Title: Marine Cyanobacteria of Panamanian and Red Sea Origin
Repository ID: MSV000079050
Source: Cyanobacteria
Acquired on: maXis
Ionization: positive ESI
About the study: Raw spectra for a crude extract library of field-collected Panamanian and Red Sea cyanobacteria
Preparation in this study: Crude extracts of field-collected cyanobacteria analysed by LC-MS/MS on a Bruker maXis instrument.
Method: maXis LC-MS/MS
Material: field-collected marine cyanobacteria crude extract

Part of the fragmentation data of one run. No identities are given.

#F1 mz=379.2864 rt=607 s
111.0776 : 9
123.0771 : 5
149.0927 : 8
167.1248 : 5
179.0172 : 5
179.1077 : 5
181.0104 : 5
190.1289 : 5
207.1324 : 8
208.1405 : 5
209.1453 : 7
225.1460 : 6
236.1739 : 18
238.1853 : 8
249.1554 : 7
250.1466 : 5
263.1696 : 11
276.1785 : 5
277.1776 : 60
278.1817 : 14
279.1794 : 4
313.2022 : 14
314.2048 : 8
331.2137 : 8
361.2675 : 22
362.2688 : 7
377.1850 : 13
379.2820 : 100

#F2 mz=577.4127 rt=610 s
105.0688 : 36
106.0699 : 14
122.0962 : 30
123.1172 : 13
150.0901 : 32
177.0934 : 12
185.1331 : 12
207.1027 : 10
237.1080 : 19
255.1097 : 14
263.1268 : 19
269.1637 : 31
291.1940 : 54
292.1952 : 29
308.1902 : 19
363.2179 : 15
372.3615 : 17
373.3686 : 12
405.2616 : 12
414.3683 : 25
415.3831 : 12
434.3253 : 11
475.3044 : 42
476.3027 : 11
560.3928 : 10
575.3868 : 20
575.4402 : 11
577.4063 : 100

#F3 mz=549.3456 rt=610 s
105.0715 : 9
133.0836 : 11
207.0724 : 6
215.1300 : 6
225.0739 : 10
225.1225 : 8
230.1574 : 8
234.1193 : 6
235.2043 : 6
237.1570 : 6
239.2411 : 6
249.1481 : 9
283.2752 : 8
292.1952 : 7
313.2062 : 8
331.2186 : 8
356.2752 : 7
377.1913 : 14
379.2763 : 9
434.2442 : 6
437.2097 : 6
546.4604 : 12
547.2119 : 18
547.3328 : 29
547.4124 : 14
547.4705 : 11
547.5412 : 6
549.3403 : 100

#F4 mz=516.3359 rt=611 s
96.0888 : 6
103.0740 : 6
110.1052 : 10
111.1155 : 6
124.1222 : 5
140.1177 : 5
149.1334 : 6
159.1402 : 7
165.1600 : 7
171.1157 : 4
175.0693 : 4
239.2373 : 100
240.2399 : 19
241.2479 : 4
248.1266 : 6
257.2475 : 86
258.2515 : 42
275.2574 : 9
276.2556 : 5
315.1931 : 5
344.1863 : 6
387.2909 : 9
388.2821 : 6
433.3876 : 5
480.3985 : 5
514.3502 : 5
514.4927 : 13
516.3286 : 44

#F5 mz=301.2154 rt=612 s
96.0927 : 9
109.0643 : 8
109.1048 : 16
110.1052 : 11
111.1163 : 8
117.0904 : 5
123.1170 : 8
135.1135 : 11
140.1178 : 7
183.1764 : 8
212.2379 : 5
239.2368 : 22
240.2413 : 14
241.1427 : 6
241.2578 : 8
257.2481 : 38
258.2508 : 100
259.2554 : 10
275.2599 : 7
276.2593 : 34
277.2597 : 5

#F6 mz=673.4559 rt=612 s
135.1196 : 7
184.0708 : 6
187.1609 : 7
277.1729 : 7
301.2246 : 7
329.0792 : 6
335.1750 : 6
339.2990 : 6
341.2961 : 6
362.2670 : 5
363.1153 : 13
363.2809 : 8
379.1211 : 7
379.2813 : 10
381.1304 : 7
410.2882 : 8
427.3148 : 5
479.2659 : 6
577.3640 : 7
669.4930 : 7
670.2694 : 6
670.3252 : 7
670.4116 : 9
670.4642 : 9
671.2809 : 5
671.3436 : 8
671.4378 : 13
673.4498 : 100

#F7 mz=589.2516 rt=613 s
133.1028 : 16
151.0753 : 11
155.0762 : 10
181.0320 : 13
288.1933 : 11
297.1357 : 11
361.2730 : 15
386.2780 : 11
455.2264 : 14
460.2195 : 17
461.2304 : 13
462.2379 : 14
483.2196 : 32
485.2246 : 17
486.2363 : 24
487.2387 : 15
513.2188 : 22
518.2413 : 12
529.2173 : 14
530.2112 : 11
533.2510 : 100
534.2582 : 17
564.2313 : 13
565.2840 : 11
569.4486 : 12
587.2280 : 24
587.4255 : 13
589.2448 : 61

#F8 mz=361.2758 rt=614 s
105.0698 : 1
107.0857 : 1
119.0855 : 2
134.1023 : 1
170.0560 : 1
230.9880 : 1
245.2265 : 1
260.7815 : 1
267.2769 : 1
301.1867 : 1
317.2442 : 12
318.2455 : 2
319.2234 : 1
320.2232 : 1
321.2345 : 1
358.2971 : 1
359.2668 : 1
359.3082 : 1
361.2724 : 100

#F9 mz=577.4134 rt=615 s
97.0994 : 24
105.0732 : 36
150.0910 : 64
160.1245 : 23
185.0601 : 25
208.0992 : 30
251.1221 : 25
269.1630 : 67
280.3125 : 23
291.1920 : 93
292.1946 : 32
308.2007 : 24
309.2071 : 29
326.2733 : 25
364.2097 : 29
372.3582 : 55
373.1966 : 22
377.2457 : 24
391.2585 : 21
405.2748 : 26
414.3767 : 52
474.3647 : 27
475.2990 : 100
476.3091 : 54
477.3161 : 26
560.4007 : 22
574.4070 : 24
575.3911 : 46

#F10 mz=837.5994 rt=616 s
165.0695 : 8
184.0762 : 15
249.1566 : 5
314.2969 : 10
361.2675 : 8
362.2727 : 8
395.3168 : 8
482.3509 : 7
487.2960 : 6
496.3454 : 5
497.3169 : 5
497.3706 : 7
591.4916 : 5
834.5990 : 6
835.5342 : 7
837.5942 : 100

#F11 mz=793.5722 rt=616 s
184.0759 : 10
250.1459 : 5
361.2649 : 18
362.2738 : 9
405.2961 : 14
435.2732 : 7
435.3053 : 6
435.4077 : 12
452.3051 : 9
515.7726 : 8
789.5306 : 9
789.5957 : 8
790.4818 : 12
790.5483 : 10
791.1801 : 7
791.5579 : 6
793.5667 : 100

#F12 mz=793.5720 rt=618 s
126.1362 : 8
152.0842 : 6
184.0743 : 14
202.0696 : 7
266.1727 : 4
274.3192 : 7
313.2806 : 8
340.2958 : 7
358.1805 : 7
361.2692 : 19
381.2843 : 5
421.3233 : 5
423.2495 : 5
455.3323 : 6
457.3071 : 6
514.3751 : 7
776.5816 : 4
791.4262 : 5
791.4821 : 5
791.5215 : 10
793.5634 : 100

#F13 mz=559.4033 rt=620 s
160.0740 : 7
165.0898 : 11
169.1007 : 6
181.0879 : 5
185.1509 : 6
204.0724 : 13
273.1841 : 7
291.1925 : 73
292.1948 : 16
543.4027 : 5
557.2465 : 14
557.3750 : 6
559.3968 : 100

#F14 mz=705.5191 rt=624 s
115.0842 : 6
147.0749 : 3
153.0498 : 4
184.0698 : 6
274.0267 : 4
311.2944 : 4
337.2412 : 3
352.2794 : 3
353.2959 : 3
361.2729 : 25
362.2759 : 14
363.2743 : 3
365.1492 : 3
367.7559 : 4
395.2223 : 4
419.2462 : 4
669.4641 : 4
701.4476 : 3
702.5002 : 3
702.5763 : 6
703.4394 : 5
705.5120 : 100

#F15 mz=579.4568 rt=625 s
105.0702 : 14
122.0961 : 13
150.0926 : 5
185.1527 : 17
186.1586 : 6
237.1087 : 11
251.1303 : 9
264.1275 : 5
269.1666 : 5
361.2706 : 8
372.3800 : 13
392.3429 : 14
549.2387 : 6
559.4426 : 11
560.4371 : 8
561.4384 : 10
562.5296 : 7
575.8887 : 8
576.5047 : 6
577.3068 : 8
577.3962 : 12
577.4885 : 6
579.4522 : 100

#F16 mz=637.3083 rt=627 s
140.0705 : 6
177.0906 : 9
341.3069 : 8
399.1612 : 6
441.3117 : 6
463.2187 : 7
466.3615 : 6
505.3556 : 6
522.2136 : 7
523.2629 : 11
531.2418 : 16
531.3032 : 7
533.2532 : 7
535.2523 : 7
543.1445 : 6
550.2607 : 7
551.2632 : 57
551.9539 : 6
552.2675 : 35
553.2833 : 6
560.2369 : 6
618.4817 : 6
632.2104 : 6
634.4348 : 9
634.5025 : 10
635.2902 : 18
635.4078 : 6
637.3019 : 100

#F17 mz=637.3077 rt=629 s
106.0467 : 7
276.8087 : 6
338.2794 : 9
341.3058 : 9
430.2274 : 6
449.1824 : 6
452.2214 : 5
461.2314 : 8
464.2194 : 7
477.2182 : 9
477.2616 : 6
479.2501 : 8
485.2365 : 9
505.3872 : 6
515.2360 : 5
522.2224 : 8
531.2418 : 9
533.2532 : 12
534.2488 : 6
550.2621 : 5
551.2651 : 84
552.2664 : 43
553.2618 : 11
559.2318 : 10
633.4307 : 6
634.4443 : 10
635.2842 : 16
637.3005 : 100

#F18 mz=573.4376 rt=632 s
92.0765 : 5
105.0679 : 8
137.0622 : 5
141.0986 : 5
177.1779 : 5
195.0027 : 6
198.1872 : 5
207.1075 : 6
211.1326 : 5
217.2050 : 6
233.1357 : 6
284.1682 : 4
291.1959 : 8
293.2168 : 7
311.2928 : 4
377.2034 : 6
393.2093 : 4
440.2595 : 6
502.3913 : 6
516.4388 : 4
537.3696 : 5
557.4687 : 4
558.4322 : 5
559.4341 : 6
570.5263 : 6
571.3895 : 5
571.4689 : 5
573.4344 : 100

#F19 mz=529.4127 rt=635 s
105.0668 : 6
167.0380 : 6
249.1391 : 7
427.3679 : 6
457.4203 : 12
474.2373 : 9
491.4356 : 6
505.2628 : 6
507.3699 : 9
526.2861 : 10
526.3401 : 5
526.4958 : 18
527.3380 : 9
527.4033 : 12
527.4969 : 13
529.4097 : 100

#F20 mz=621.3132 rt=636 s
115.0447 : 7
143.0814 : 6
217.2028 : 7
293.1403 : 7
311.3596 : 7
320.1468 : 9
382.1343 : 7
489.2713 : 7
503.2453 : 11
506.2478 : 10
507.2789 : 6
517.2592 : 12
535.2682 : 100
536.2717 : 61
537.2762 : 23
545.2535 : 13
546.2630 : 13
564.2861 : 8
573.2481 : 10
591.2604 : 7
602.5078 : 11
605.2791 : 7
606.2901 : 6
618.3791 : 7
618.4585 : 10
619.3997 : 9
619.4522 : 12
621.3052 : 89

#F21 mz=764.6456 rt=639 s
95.0544 : 7
127.0740 : 7
144.0991 : 10
145.1066 : 7
163.0696 : 8
184.0715 : 22
236.1492 : 35
237.1482 : 10
273.1165 : 6
273.1874 : 8
283.1680 : 7
312.2922 : 5
313.0709 : 7
333.1813 : 7
412.1353 : 7
413.2630 : 6
437.3336 : 7
453.3539 : 6
482.3778 : 16
484.3937 : 6
500.3218 : 5
500.3947 : 99
501.3954 : 32
502.3894 : 15
503.4055 : 5
761.5634 : 5
762.4819 : 9
764.6373 : 100

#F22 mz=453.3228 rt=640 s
123.1016 : 7
169.9498 : 7
365.2811 : 6
413.2664 : 8
451.2234 : 6
451.2920 : 11
453.3217 : 100

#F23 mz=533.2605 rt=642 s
105.0683 : 21
161.1277 : 29
175.1073 : 22
223.0870 : 21
249.1481 : 25
414.4024 : 26
428.7193 : 28
432.2266 : 32
449.2708 : 22
450.2437 : 24
460.2156 : 25
461.2668 : 35
462.2825 : 32
473.2463 : 31
474.2348 : 30
475.2508 : 29
490.2654 : 51
497.5015 : 21
504.2157 : 30
505.2598 : 100
505.6112 : 28
506.2638 : 30
507.2736 : 29
512.4674 : 28
530.4064 : 50
531.3594 : 31
531.4142 : 56
531.4714 : 30

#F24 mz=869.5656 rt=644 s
67.9367 : 5
95.0903 : 4
119.0468 : 5
128.0535 : 5
141.1863 : 5
213.1445 : 5
251.1286 : 5
311.2976 : 8
357.2018 : 4
439.3085 : 4
449.2726 : 7
453.3150 : 7
473.2422 : 5
479.3353 : 5
482.3233 : 5
485.3974 : 8
486.4005 : 9
517.3570 : 4
531.2368 : 12
533.2522 : 6
591.2602 : 100
591.9251 : 5
592.2615 : 48
593.2712 : 24
596.2733 : 7
641.9601 : 5
867.5530 : 6
869.5609 : 80

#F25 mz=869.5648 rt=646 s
197.0804 : 7
207.1722 : 5
269.1661 : 7
396.3419 : 8
444.2462 : 7
477.3988 : 5
482.2883 : 7
485.4018 : 5
502.4304 : 5
547.2739 : 7
561.2652 : 5
591.2584 : 63
592.2600 : 50
593.2712 : 11
593.3268 : 5
599.2444 : 4
850.5510 : 5
866.5214 : 7
867.4829 : 6
869.5592 : 100

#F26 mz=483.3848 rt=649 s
121.1050 : 7
273.0663 : 8
415.3273 : 7
440.3299 : 6
480.3414 : 6
480.4694 : 5
481.2312 : 6
481.2896 : 6
481.3750 : 5
481.4490 : 8
483.3784 : 100

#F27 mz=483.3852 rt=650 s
105.0680 : 6
111.1154 : 5
133.0994 : 4
155.0341 : 10
171.0776 : 5
173.0070 : 5
225.0833 : 3
239.0970 : 4
439.3199 : 9
440.3197 : 5
480.2728 : 4
480.3366 : 4
480.4566 : 6
481.2618 : 8
481.3546 : 9
481.4599 : 11
483.3813 : 100

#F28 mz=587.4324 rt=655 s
109.0662 : 21
109.1043 : 12
117.0736 : 13
135.1141 : 19
147.0856 : 12
149.0932 : 9
179.1089 : 11
183.1008 : 13
184.1350 : 11
219.1055 : 14
227.1058 : 10
255.2006 : 12
291.1912 : 72
292.2019 : 15
293.2050 : 15
308.2532 : 9
319.2251 : 25
541.3861 : 9
543.3931 : 25
543.4272 : 14
550.4445 : 9
572.4279 : 24
584.5638 : 9
585.2891 : 9
585.4026 : 43
585.4840 : 14
585.5742 : 10
587.4257 : 100

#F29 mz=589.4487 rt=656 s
109.1039 : 8
111.0840 : 9
133.0630 : 8
136.0746 : 9
157.1002 : 6
172.1371 : 10
195.1723 : 9
215.8999 : 9
219.0348 : 8
229.1139 : 6
275.2044 : 9
291.1933 : 60
292.1972 : 6
293.2136 : 6
307.1808 : 6
319.2245 : 31
320.2254 : 16
321.2374 : 11
400.2072 : 9
438.2881 : 8
447.7317 : 9
569.4375 : 6
570.3213 : 6
571.4358 : 10
586.4102 : 6
587.3339 : 11
587.4287 : 100

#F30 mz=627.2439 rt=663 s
101.0485 : 8
193.1582 : 7
203.1049 : 11
225.0414 : 15
251.1174 : 6
259.1783 : 8
280.1578 : 13
283.0905 : 6
285.0101 : 15
291.2404 : 8
299.0662 : 11
352.2767 : 8
354.2626 : 8
371.1053 : 17
373.0952 : 6
445.1215 : 9
459.2408 : 10
459.8016 : 8
533.2661 : 14
539.1758 : 9
541.1830 : 8
563.2621 : 7
567.2108 : 24
570.2158 : 10
613.4583 : 7
624.3869 : 10
625.4921 : 10
627.2397 : 100

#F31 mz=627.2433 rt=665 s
185.8996 : 7
207.0932 : 5
223.0652 : 9
281.0579 : 7
284.1294 : 6
291.1959 : 6
293.2023 : 7
371.1069 : 6
391.1835 : 8
459.2107 : 11
494.1991 : 6
532.2534 : 5
533.2549 : 5
539.1830 : 6
540.1908 : 10
556.4759 : 6
567.2139 : 47
568.2173 : 21
569.2122 : 11
570.2038 : 6
581.2267 : 7
589.4449 : 8
592.2781 : 8
599.2351 : 5
600.2531 : 7
625.4330 : 6
625.4727 : 9
627.2385 : 100

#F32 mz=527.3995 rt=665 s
169.1923 : 63
276.1648 : 71
343.2756 : 53
506.4207 : 69
521.3724 : 46
522.3617 : 58
525.2863 : 79
525.3356 : 56
525.3851 : 100
525.4818 : 79

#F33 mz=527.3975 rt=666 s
105.0699 : 11
147.1169 : 7
169.0871 : 7
177.1672 : 7
180.1124 : 7
181.9937 : 7
199.1233 : 8
204.1443 : 7
243.1649 : 7
254.1400 : 6
277.1721 : 5
281.2520 : 9
486.3510 : 4
507.4092 : 5
524.4650 : 13
525.2935 : 5
525.3874 : 8
525.4716 : 12
527.3935 : 100

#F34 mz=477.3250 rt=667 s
138.0704 : 6
153.0572 : 6
166.0503 : 14
181.0942 : 5
252.1027 : 6
303.2235 : 4
311.2988 : 8
312.2915 : 4
328.7741 : 6
365.1986 : 4
387.3362 : 6
459.3726 : 11
475.3294 : 6
475.3676 : 5
475.4102 : 9
477.3211 : 100

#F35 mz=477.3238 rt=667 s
105.0693 : 6
125.0981 : 3
138.0544 : 10
153.0556 : 14
163.1111 : 4
166.0522 : 10
214.1725 : 4
237.1501 : 3
303.2278 : 5
311.2910 : 7
312.2739 : 3
320.2823 : 3
365.1891 : 10
366.1995 : 4
442.3711 : 3
459.3759 : 7
466.2428 : 4
475.3730 : 7
477.3189 : 100

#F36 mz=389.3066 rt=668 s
137.1367 : 7
149.0222 : 35
167.0294 : 10
179.0731 : 6
183.1116 : 6
349.2721 : 4
351.3593 : 6
369.3259 : 4
386.3388 : 6
387.3253 : 13
389.3029 : 100

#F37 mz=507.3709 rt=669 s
125.1323 : 6
149.0945 : 9
227.1650 : 8
235.2007 : 6
249.1435 : 8
311.2904 : 12
336.2612 : 7
371.2303 : 8
373.2009 : 12
395.4707 : 8
440.4170 : 14
474.4208 : 6
505.3568 : 18
505.4233 : 10
507.3651 : 100

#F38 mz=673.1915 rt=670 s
161.0922 : 7
231.1813 : 8
265.1544 : 7
366.1933 : 7
378.3182 : 7
397.2168 : 8
415.2440 : 8
459.2227 : 17
460.2445 : 8
483.3625 : 7
519.2424 : 11
520.2426 : 10
583.1331 : 7
585.1280 : 11
611.1635 : 19
612.1610 : 11
613.1655 : 22
650.7314 : 8
653.4686 : 9
654.4612 : 8
669.4301 : 7
670.2248 : 7
670.4855 : 16
670.6095 : 9
671.1890 : 100
671.4686 : 13
671.6131 : 11
673.1817 : 73

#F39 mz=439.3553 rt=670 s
109.0973 : 9
113.0587 : 7
133.0999 : 6
137.1350 : 7
147.1154 : 5
149.0993 : 16
151.1486 : 5
177.1565 : 5
187.1483 : 5
191.1437 : 6
207.1765 : 5
211.1453 : 7
215.1826 : 7
233.1513 : 6
245.2013 : 5
284.2144 : 5
287.2318 : 8
288.2456 : 6
295.2495 : 6
301.2217 : 9
405.4180 : 7
422.3522 : 5
423.3600 : 6
437.2316 : 9
439.3512 : 100

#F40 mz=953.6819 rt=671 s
203.1876 : 3
283.1109 : 5
301.2138 : 5
439.3433 : 3
441.3366 : 5
453.3433 : 3
477.3167 : 5
478.3356 : 5
526.4108 : 3
531.3571 : 6
537.4014 : 6
541.3336 : 6
738.5140 : 4
949.7093 : 4
951.6221 : 10
951.8205 : 3
953.6730 : 100

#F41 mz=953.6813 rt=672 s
153.0988 : 5
199.1292 : 5
477.3131 : 8
478.3169 : 5
487.3430 : 6
501.3548 : 3
507.3676 : 3
563.3628 : 5
607.2395 : 4
949.7215 : 6
951.5448 : 11
951.6191 : 4
953.6781 : 100

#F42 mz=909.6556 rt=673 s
135.1158 : 5
205.1205 : 5
243.1208 : 4
283.1213 : 6
441.3344 : 3
443.3414 : 4
445.3459 : 4
451.2440 : 6
477.3156 : 6
478.3172 : 6
487.3379 : 4
489.2684 : 5
490.2457 : 4
491.3520 : 8
495.3767 : 4
507.3882 : 6
889.6047 : 4
905.6890 : 7
906.6793 : 6
907.5252 : 4
907.5903 : 14
909.6486 : 100

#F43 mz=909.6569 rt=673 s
187.1600 : 5
230.2148 : 6
441.3328 : 12
442.3451 : 3
477.3185 : 8
478.3203 : 8
479.3544 : 9
487.3411 : 4
488.3452 : 6
489.2502 : 5
489.3580 : 14
490.2626 : 3
491.2577 : 4
491.3510 : 5
492.2564 : 6
492.3769 : 6
507.3543 : 8
509.3814 : 3
510.8119 : 6
563.3506 : 4
601.2903 : 5
638.3896 : 4
905.5381 : 3
905.7013 : 5
906.5394 : 4
907.5910 : 14
908.0815 : 3
909.6492 : 100

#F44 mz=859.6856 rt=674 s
146.1248 : 4
262.2513 : 3
281.2005 : 4
303.2652 : 4
311.2953 : 8
319.1443 : 3
365.3138 : 3
383.3358 : 6
409.3139 : 4
429.3179 : 3
441.3343 : 100
442.3370 : 35
443.3384 : 6
447.3389 : 8
453.2964 : 3
459.3409 : 3
477.3191 : 7
493.4455 : 5
519.3236 : 4
573.4140 : 5
593.3045 : 4
646.8871 : 5
760.6028 : 3
836.5435 : 3
844.6433 : 3
857.5717 : 5
857.6235 : 6
859.6759 : 10

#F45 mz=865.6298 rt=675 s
116.9596 : 5
153.0507 : 3
239.1274 : 3
240.2464 : 5
365.3141 : 3
441.3277 : 5
442.3400 : 5
443.3377 : 4
445.3216 : 5
447.3412 : 8
448.3546 : 6
449.3147 : 5
451.3370 : 3
477.3204 : 20
478.3153 : 12
515.2802 : 5
531.2278 : 9
547.2917 : 5
591.2603 : 97
592.2598 : 37
593.2852 : 8
656.4900 : 5
656.9794 : 7
851.7712 : 5
861.6829 : 15
863.5687 : 17
863.7493 : 3
865.6212 : 100

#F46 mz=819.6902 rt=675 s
123.1213 : 8
133.0807 : 11
137.1298 : 8
157.1024 : 13
159.0792 : 8
165.1247 : 8
173.1273 : 10
189.1240 : 15
229.2019 : 8
239.1172 : 11
247.2417 : 8
325.2106 : 8
355.3303 : 9
365.3192 : 51
366.3216 : 10
383.3311 : 100
384.3364 : 32
399.3223 : 8
401.3421 : 17
402.3410 : 8
419.3473 : 28
420.3639 : 9
421.3551 : 9
459.3022 : 8
539.2545 : 12
561.4124 : 9
816.5919 : 13
817.5665 : 16

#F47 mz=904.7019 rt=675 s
46.0099 : 22
125.1022 : 17
133.0850 : 19
153.0944 : 16
157.0987 : 21
159.0792 : 23
311.2907 : 15
372.1918 : 15
456.3234 : 20
477.3152 : 88
478.3199 : 40
479.3201 : 15
483.3206 : 21
485.3148 : 24
486.3029 : 20
487.3438 : 39
488.3441 : 37
489.3495 : 24
606.2332 : 16
630.2199 : 16
825.5571 : 18
900.5956 : 21
901.5224 : 23
901.5874 : 20
902.5733 : 32
902.6617 : 20
904.6990 : 100

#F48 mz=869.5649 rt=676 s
171.0605 : 2
227.1023 : 2
305.1686 : 2
311.2881 : 2
372.7420 : 2
417.3009 : 3
441.3338 : 3
447.3516 : 2
447.8877 : 2
448.3745 : 2
477.3191 : 16
478.3196 : 2
486.3980 : 2
510.3446 : 2
531.2357 : 3
532.2381 : 3
533.2433 : 2
556.9941 : 2
567.4025 : 2
591.2601 : 100
591.8474 : 2
592.2621 : 42
593.2654 : 16
857.3605 : 2
865.6213 : 21
866.6234 : 29
867.6292 : 16
869.5567 : 71

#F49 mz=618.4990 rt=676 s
100.0378 : 23
112.0441 : 8
130.0510 : 24
133.0984 : 8
139.0393 : 12
163.1435 : 8
173.1380 : 7
254.2469 : 15
272.2549 : 22
289.2885 : 8
292.2270 : 9
293.2143 : 12
310.2399 : 20
311.2246 : 12
323.7814 : 8
328.2571 : 11
329.2582 : 10
372.2657 : 8
384.2695 : 9
396.3180 : 7
582.4671 : 10
583.4715 : 9
600.4824 : 15
601.4828 : 15
615.4154 : 14
616.4542 : 17
616.5461 : 9
618.4934 : 100

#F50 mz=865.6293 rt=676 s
123.1170 : 3
153.0508 : 2
247.2481 : 3
365.1993 : 2
411.3418 : 4
441.3354 : 5
442.3253 : 3
447.3466 : 2
476.8484 : 3
477.3170 : 21
478.3239 : 9
532.2399 : 2
591.2617 : 54
592.2610 : 20
593.3192 : 5
847.5953 : 2
862.6636 : 3
862.7249 : 3
863.5749 : 9
865.6218 : 100

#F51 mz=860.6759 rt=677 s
131.0664 : 19
133.0805 : 14
171.0716 : 19
178.1305 : 14
184.0682 : 15
187.1628 : 19
207.1014 : 14
311.2992 : 28
330.3489 : 18
383.3264 : 15
411.3389 : 14
441.3360 : 21
443.3350 : 14
443.3799 : 15
477.3253 : 20
478.3265 : 21
549.2778 : 14
580.3787 : 19
755.5026 : 19
799.5315 : 15
856.5661 : 14
857.6010 : 19
858.4285 : 14
858.5637 : 22
858.5873 : 21
858.6022 : 17
860.6652 : 100
